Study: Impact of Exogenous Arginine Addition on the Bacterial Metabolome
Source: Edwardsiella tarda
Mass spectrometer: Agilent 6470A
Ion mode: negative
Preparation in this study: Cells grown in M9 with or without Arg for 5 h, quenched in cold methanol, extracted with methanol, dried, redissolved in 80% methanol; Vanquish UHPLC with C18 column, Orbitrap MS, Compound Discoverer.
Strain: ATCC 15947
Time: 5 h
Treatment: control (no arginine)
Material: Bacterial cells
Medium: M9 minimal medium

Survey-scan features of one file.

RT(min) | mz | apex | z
0.04 | 399.099 | 7.9e5 | -
0.13 | 204.943 | 1.0e6 | -
0.18 | 366.905 | 1.4e6 | -
0.18 | 291.861 | 9.7e5 | -
0.19 | 337.902 | 8.8e5 | -
0.19 | 249.941 | 6.8e5 | -
0.19 | 277.882 | 6.7e5 | -
0.19 | 294.885 | 6.3e5 | -
0.19 | 321.859 | 5.4e5 | -
0.20 | 395.780 | 4.8e6 | -
0.20 | 279.861 | 2.5e6 | -
0.20 | 310.879 | 1.5e6 | -
0.20 | 365.861 | 1.4e6 | -
0.20 | 367.785 | 1.2e6 | -
0.20 | 513.807 | 8.8e5 | -
0.20 | 308.899 | 8.3e5 | -
0.20 | 351.904 | 7.2e5 | -
0.20 | 381.801 | 6.8e5 | -
0.20 | 452.815 | 6.8e5 | -
0.20 | 512.836 | 6.5e5 | -
0.20 | 304.856 | 5.4e5 | -
0.21 | 265.882 | 6.3e5 | -
0.21 | 454.830 | 6.2e5 | -
0.22 | 222.863 | 6.3e5 | -
0.22 | 175.849 | 5.9e5 | -
0.24 | 293.051 | 6.1e5 | -
0.26 | 251.040 | 6.6e5 | -
0.27 | 250.858 | 5.1e6 | -
0.27 | 265.056 | 2.6e6 | -
0.27 | 263.888 | 1.6e6 | -
0.27 | 235.045 | 9.7e5 | -
0.27 | 349.887 | 9.6e5 | -
0.27 | 132.958 | 8.9e5 | -
0.27 | 353.882 | 7.4e5 | -
0.27 | 107.950 | 6.6e5 | -
0.27 | 452.836 | 5.6e5 | -
0.27 | 380.815 | 5.5e5 | -
0.28 | 278.853 | 4.6e6 | -
0.28 | 123.945 | 2.7e6 | -
0.28 | 151.940 | 2.7e6 | -
0.28 | 324.858 | 2.4e6 | -
0.28 | 176.948 | 1.9e6 | -
0.28 | 205.935 | 1.7e6 | -
0.28 | 469.780 | 1.6e6 | -
0.28 | 267.072 | 1.3e6 | -
0.28 | 101.924 | 1.1e6 | -
0.28 | 158.977 | 1.1e6 | -
0.28 | 295.066 | 9.9e5 | -
0.28 | 106.942 | 8.1e5 | -
0.28 | 435.772 | 7.0e5 | -
0.28 | 556.736 | 6.7e5 | -
0.28 | 239.077 | 6.2e5 | -
0.28 | 212.878 | 6.0e5 | -
0.28 | 390.866 | 5.9e5 | -
0.28 | 468.831 | 5.8e5 | -
0.29 | 469.156 | 7.3e5 | -
0.35 | 130.050 | 6.5e5 | -
0.38 | 124.015 | 1.8e6 | -
0.38 | 173.008 | 9.9e5 | -
0.38 | 177.039 | 9.7e5 | -
0.38 | 146.024 | 6.9e5 | -
0.38 | 203.019 | 6.8e5 | -
0.38 | 124.987 | 6.7e5 | -
0.39 | 185.044 | 4.1e6 | 1
0.39 | 112.015 | 3.4e6 | 1
0.39 | 156.042 | 1.8e6 | -
0.39 | 154.026 | 1.2e6 | -
0.39 | 186.052 | 1.1e6 | -
0.40 | 220.146 | 2.0e6 | -
0.40 | 172.037 | 1.3e6 | -
0.41 | 160.036 | 6.7e5 | -
0.41 | 174.052 | 6.2e5 | -
0.42 | 116.010 | 3.9e6 | 1
0.43 | 187.024 | 3.1e6 | -
0.44 | 145.049 | 3.0e6 | -
0.44 | 145.013 | 2.4e6 | -
0.44 | 175.023 | 1.4e6 | -
0.44 | 144.005 | 1.2e6 | -
0.44 | 129.091 | 1.1e6 | -
0.44 | 238.069 | 1.0e6 | -
0.44 | 199.024 | 8.9e5 | -
0.44 | 141.091 | 8.6e5 | -
0.44 | 188.032 | 7.2e5 | -
0.44 | 125.059 | 6.7e5 | -
0.44 | 153.054 | 5.9e5 | -
0.44 | 174.016 | 5.6e5 | -
0.45 | 154.997 | 1.5e6 | -
0.45 | 115.075 | 9.9e5 | -
0.45 | 124.039 | 8.3e5 | -
0.46 | 108.020 | 1.8e6 | -
0.46 | 125.995 | 2.8e6 | -
0.46 | 142.997 | 1.2e6 | -
0.46 | 110.000 | 7.4e5 | -
0.46 | 114.055 | 6.8e5 | -
0.47 | 169.013 | 2.9e6 | -
0.47 | 158.021 | 1.1e6 | -
0.47 | 100.987 | 6.2e5 | -
0.49 | 113.034 | 6.6e5 | -
0.49 | 130.997 | 6.3e5 | -
0.51 | 115.002 | 3.6e6 | -
0.51 | 110.023 | 8.1e5 | -
0.51 | 126.055 | 6.8e5 | -
0.52 | 112.987 | 5.1e6 | -
0.52 | 128.034 | 5.0e6 | -
0.52 | 125.995 | 2.7e6 | 1
0.52 | 130.026 | 1.3e6 | -
0.52 | 185.008 | 1.1e6 | -
0.52 | 128.010 | 1.1e6 | -
0.52 | 113.994 | 1.1e6 | -
0.52 | 112.039 | 1.5e6 | -
0.52 | 126.963 | 5.9e5 | -
0.53 | 255.232 | 1.1e6 | -
0.53 | 143.106 | 5.7e5 | -
0.54 | 112.003 | 8.2e5 | -
0.54 | 145.962 | 7.1e5 | -
0.56 | 144.942 | 4.7e6 | -
0.56 | 105.934 | 3.1e6 | -
0.56 | 502.760 | 2.6e6 | -
0.56 | 496.787 | 1.9e6 | -
0.56 | 190.918 | 1.8e6 | -
0.56 | 336.835 | 1.7e6 | -
0.56 | 499.785 | 1.6e6 | -
0.56 | 384.845 | 1.4e6 | -
0.56 | 336.889 | 1.3e6 | -
0.56 | 458.789 | 1.3e6 | -
0.56 | 311.862 | 1.2e6 | -
0.56 | 336.967 | 1.2e6 | -
0.56 | 350.857 | 1.2e6 | -
0.56 | 338.839 | 1.1e6 | -
0.56 | 265.056 | 1.1e6 | -
0.56 | 488.766 | 1.1e6 | -
0.56 | 669.654 | 9.6e5 | -
0.56 | 176.857 | 8.6e5 | -
0.56 | 425.788 | 8.4e5 | -
0.56 | 210.863 | 7.6e5 | -
0.56 | 480.809 | 6.6e5 | -
0.56 | 224.758 | 6.6e5 | -
0.56 | 100.952 | 6.0e5 | -
0.56 | 358.846 | 5.9e5 | -
0.56 | 522.770 | 5.7e5 | -
0.56 | 435.957 | 5.7e5 | -
0.56 | 339.838 | 5.6e5 | -
0.57 | 298.834 | 4.3e6 | -
0.57 | 106.942 | 1.9e6 | -
0.57 | 190.974 | 1.6e6 | -
0.57 | 237.061 | 1.3e6 | -
0.57 | 362.783 | 1.2e6 | -
0.57 | 290.853 | 9.4e5 | -
0.57 | 162.932 | 7.6e5 | -
0.57 | 601.717 | 7.0e5 | -
0.57 | 567.726 | 6.8e5 | -
0.57 | 534.803 | 6.4e5 | -
0.57 | 212.915 | 6.3e5 | -
0.57 | 536.750 | 6.1e5 | -
0.57 | 544.690 | 2.1e6 | -
0.57 | 469.780 | 1.8e6 | -
0.57 | 320.863 | 1.4e6 | -
0.57 | 437.230 | 1.2e6 | -
0.57 | 232.931 | 1.2e6 | -
0.57 | 312.841 | 1.1e6 | -
0.57 | 419.802 | 7.0e5 | -
0.57 | 473.760 | 5.8e5 | -
0.57 | 190.141 | 5.6e5 | -
0.57 | 449.230 | 5.6e5 | -
0.57 | 365.861 | 5.6e5 | -
0.58 | 349.866 | 3.0e6 | -
0.58 | 190.978 | 1.6e6 | -
0.58 | 455.785 | 1.4e6 | -
0.59 | 521.773 | 1.5e6 | -
0.59 | 474.760 | 9.8e5 | -
0.59 | 466.794 | 7.5e5 | -
0.59 | 457.762 | 5.4e5 | -
0.59 | 472.759 | 1.9e6 | -
0.59 | 487.767 | 5.5e5 | -
0.59 | 190.938 | 2.4e6 | -
0.59 | 324.834 | 1.3e6 | -
0.59 | 618.763 | 7.5e5 | -
0.59 | 252.829 | 6.2e5 | -
0.60 | 404.845 | 4.5e6 | 1
0.60 | 300.831 | 1.5e6 | -
0.60 | 472.833 | 1.4e6 | -
0.60 | 402.850 | 7.3e5 | -
0.60 | 336.741 | 5.8e5 | -
0.61 | 190.920 | 1.4e6 | -
0.61 | 408.822 | 1.4e6 | -
0.61 | 466.746 | 7.5e5 | -
0.61 | 430.512 | 6.0e5 | -
0.62 | 151.940 | 8.5e5 | -
0.64 | 174.932 | 2.4e6 | -
0.64 | 203.935 | 2.1e6 | -
0.64 | 204.943 | 1.4e6 | -
0.64 | 190.941 | 7.7e5 | -
0.64 | 229.937 | 5.5e5 | -
0.65 | 403.555 | 2.0e6 | 2
0.65 | 417.854 | 6.4e5 | -
0.65 | 330.807 | 6.0e5 | -
0.66 | 190.882 | 8.7e5 | -
0.66 | 376.812 | 5.9e5 | -
0.67 | 256.920 | 5.4e5 | -
0.68 | 182.896 | 5.0e6 | -
0.68 | 138.906 | 1.7e6 | -
0.68 | 316.800 | 1.1e6 | -
0.68 | 248.886 | 7.1e5 | -
0.68 | 318.797 | 6.7e5 | -
0.69 | 136.908 | 4.7e6 | -
0.69 | 170.870 | 3.1e6 | -
0.69 | 172.867 | 2.2e6 | -
0.69 | 126.880 | 1.8e6 | -
0.69 | 326.903 | 1.2e6 | -
0.69 | 197.889 | 1.1e6 | -
0.69 | 128.877 | 1.0e6 | -
0.69 | 178.903 | 9.2e5 | -
0.69 | 196.884 | 7.5e5 | -
0.76 | 362.875 | 1.8e6 | -
0.76 | 443.757 | 5.9e5 | -
0.77 | 362.783 | 1.1e6 | 1
0.82 | 294.830 | 7.6e5 | -
0.83 | 290.853 | 2.8e6 | -
0.88 | 146.922 | 1.8e6 | -
0.88 | 357.838 | 6.8e5 | -
0.89 | 297.827 | 2.0e6 | -
0.90 | 232.763 | 9.5e5 | -
0.90 | 148.917 | 7.6e5 | -
0.92 | 138.859 | 9.7e5 | -
0.92 | 234.761 | 6.1e5 | -
0.94 | 230.766 | 6.0e5 | -
0.97 | 385.832 | 5.9e5 | -
0.99 | 135.028 | 8.6e5 | -
1.01 | 116.904 | 5.5e5 | -
1.03 | 348.858 | 1.9e6 | -
1.03 | 334.879 | 7.9e5 | -
1.04 | 309.856 | 3.7e6 | -
1.04 | 500.784 | 7.8e5 | -
1.04 | 274.858 | 7.2e5 | -
1.06 | 311.851 | 1.4e6 | -
1.08 | 118.925 | 1.4e6 | -
1.09 | 105.018 | 3.3e6 | -
1.09 | 116.931 | 2.4e6 | -
1.09 | 116.933 | 7.6e5 | -
1.13 | 164.926 | 4.4e6 | -
1.13 | 242.943 | 3.9e6 | 1
1.13 | 146.960 | 3.4e6 | -
1.13 | 291.883 | 3.2e6 | -
1.13 | 246.886 | 2.8e6 | -
1.13 | 288.936 | 2.0e6 | 1
1.13 | 437.813 | 1.8e6 | 1
1.13 | 178.948 | 1.4e6 | -
1.13 | 275.905 | 1.4e6 | -
1.13 | 204.966 | 1.4e6 | -
1.13 | 310.856 | 1.3e6 | 1
1.13 | 193.926 | 1.3e6 | -
1.13 | 482.811 | 1.2e6 | -
1.13 | 324.881 | 1.2e6 | -
1.13 | 388.873 | 1.0e6 | -
1.13 | 450.843 | 1.0e6 | -
1.13 | 372.901 | 8.5e5 | -
1.13 | 234.977 | 8.1e5 | -
1.13 | 434.870 | 7.7e5 | -
1.13 | 466.816 | 7.4e5 | -
1.13 | 333.894 | 7.0e5 | -
1.13 | 337.888 | 6.9e5 | -
1.13 | 319.888 | 6.7e5 | -
1.13 | 318.890 | 6.6e5 | -
1.13 | 468.816 | 6.3e5 | -
1.13 | 323.884 | 5.6e5 | -
1.13 | 294.886 | 5.5e5 | -
1.13 | 130.982 | 5.4e5 | -
1.14 | 365.883 | 4.9e6 | 1
1.14 | 166.923 | 1.3e6 | -
1.14 | 421.841 | 1.2e6 | -
1.14 | 359.870 | 8.9e5 | -
1.14 | 170.832 | 7.5e5 | -
1.14 | 118.965 | 7.2e5 | -
1.14 | 369.860 | 6.8e5 | -
1.14 | 390.873 | 5.7e5 | -
1.14 | 168.835 | 5.6e5 | -
1.17 | 112.998 | 8.9e5 | -
1.19 | 350.857 | 8.5e5 | -
1.19 | 353.855 | 5.7e5 | -
1.21 | 392.846 | 5.7e5 | -
1.21 | 150.982 | 5.4e5 | -
1.22 | 206.972 | 4.1e6 | 1
1.22 | 184.915 | 1.5e6 | -
1.22 | 310.930 | 1.0e6 | -
1.22 | 159.893 | 9.4e5 | -
1.22 | 262.911 | 8.6e5 | -
1.22 | 161.893 | 5.9e5 | -
1.22 | 154.061 | 5.6e5 | -
1.23 | 128.958 | 4.6e6 | -
1.23 | 326.903 | 2.7e6 | -
1.23 | 420.840 | 2.5e6 | -
1.23 | 375.843 | 2.4e6 | 1
1.23 | 303.913 | 2.3e6 | -
1.23 | 205.935 | 2.3e6 | -
1.23 | 248.960 | 2.2e6 | -
1.23 | 260.916 | 2.2e6 | -
1.23 | 371.900 | 2.1e6 | -
1.23 | 179.935 | 2.0e6 | -
1.23 | 275.918 | 1.9e6 | -
1.23 | 328.903 | 1.4e6 | -
1.23 | 162.892 | 1.4e6 | -
1.23 | 394.889 | 1.3e6 | -
1.23 | 443.830 | 1.3e6 | -
1.23 | 299.918 | 1.2e6 | -
1.23 | 160.891 | 1.0e6 | -
1.23 | 329.838 | 9.3e5 | -
1.23 | 156.894 | 9.0e5 | -
1.23 | 416.846 | 8.4e5 | -
1.23 | 190.887 | 8.4e5 | -
1.23 | 113.988 | 8.0e5 | -
1.23 | 316.947 | 7.9e5 | -
1.23 | 488.827 | 7.8e5 | -
1.23 | 173.006 | 6.8e5 | -
1.23 | 445.831 | 6.4e5 | -
1.23 | 264.934 | 5.9e5 | -
1.23 | 188.887 | 5.7e5 | -
1.23 | 164.894 | 5.7e5 | -
1.23 | 387.874 | 5.6e5 | -
1.23 | 158.892 | 5.5e5 | -
1.23 | 439.888 | 5.4e5 | -
1.23 | 181.931 | 5.4e5 | -
1.24 | 233.930 | 3.4e6 | -
1.24 | 223.901 | 1.3e6 | -
1.24 | 211.917 | 8.1e5 | -
1.25 | 199.898 | 3.6e6 | -
1.25 | 152.977 | 1.2e6 | -
1.25 | 154.973 | 1.1e6 | -
1.25 | 141.911 | 9.8e5 | -
1.25 | 163.940 | 6.2e5 | -
1.27 | 187.873 | 3.4e6 | -
1.27 | 189.869 | 2.5e6 | -
1.27 | 140.010 | 2.4e6 | -
1.27 | 219.862 | 2.1e6 | -
1.27 | 191.866 | 9.0e5 | -
1.27 | 104.034 | 7.2e5 | -
1.28 | 282.035 | 2.5e6 | -
1.28 | 172.957 | 1.6e6 | -
1.28 | 164.956 | 6.9e5 | -
1.29 | 313.973 | 3.4e6 | 1
1.29 | 312.965 | 3.4e6 | -
1.29 | 265.850 | 2.3e6 | -
1.29 | 102.955 | 1.6e6 | -
1.29 | 127.869 | 1.3e6 | -
1.29 | 196.894 | 7.7e5 | -
1.29 | 218.963 | 7.6e5 | -
1.29 | 132.029 | 6.6e5 | -
1.29 | 104.952 | 6.4e5 | -
1.30 | 257.819 | 4.3e6 | -
1.30 | 255.822 | 4.3e6 | -
1.30 | 122.893 | 2.9e6 | -
1.30 | 164.835 | 2.5e6 | -
1.30 | 275.879 | 2.2e6 | -
1.30 | 203.844 | 2.0e6 | -
1.30 | 179.840 | 2.0e6 | -
1.30 | 219.845 | 1.9e6 | -
1.30 | 342.824 | 1.6e6 | -
1.30 | 267.847 | 1.6e6 | -
1.30 | 272.007 | 1.5e6 | -
1.30 | 259.816 | 1.4e6 | -
1.30 | 181.837 | 1.4e6 | -
1.30 | 302.936 | 1.3e6 | -
1.30 | 221.842 | 1.2e6 | -
1.30 | 161.849 | 1.1e6 | -
1.30 | 163.846 | 1.0e6 | -
1.30 | 303.944 | 9.5e5 | -
1.30 | 221.902 | 9.3e5 | -
1.30 | 299.826 | 8.9e5 | -
1.30 | 171.005 | 7.5e5 | -
1.30 | 206.839 | 6.9e5 | -
1.30 | 208.836 | 6.0e5 | -
1.30 | 161.856 | 6.0e5 | -
1.30 | 287.798 | 5.8e5 | -
1.30 | 231.870 | 5.4e5 | -
1.31 | 159.859 | 4.1e6 | -
1.31 | 201.801 | 4.0e6 | -
1.31 | 193.815 | 2.0e6 | -
1.31 | 177.844 | 1.6e6 | -
1.31 | 229.873 | 1.5e6 | -
1.31 | 118.925 | 1.4e6 | -
1.31 | 124.893 | 1.3e6 | -
1.31 | 198.807 | 8.5e5 | -
1.31 | 251.821 | 8.5e5 | -
1.31 | 277.876 | 8.2e5 | -
1.31 | 196.810 | 7.7e5 | -
1.31 | 174.886 | 7.0e5 | -
1.31 | 182.899 | 6.0e5 | -
1.32 | 125.872 | 2.1e6 | -
1.32 | 241.891 | 1.3e6 | -
1.32 | 211.830 | 1.1e6 | -
1.32 | 215.032 | 1.0e6 | -
1.32 | 136.893 | 8.4e5 | -
1.32 | 245.042 | 6.1e5 | -
1.33 | 225.061 | 1.2e6 | -
1.33 | 124.890 | 8.5e5 | -
1.33 | 323.978 | 7.6e5 | -
1.33 | 110.984 | 7.6e5 | -
1.34 | 187.860 | 1.7e6 | -
1.34 | 222.829 | 1.0e6 | -
1.34 | 224.826 | 9.5e5 | -
1.34 | 159.877 | 7.6e5 | -
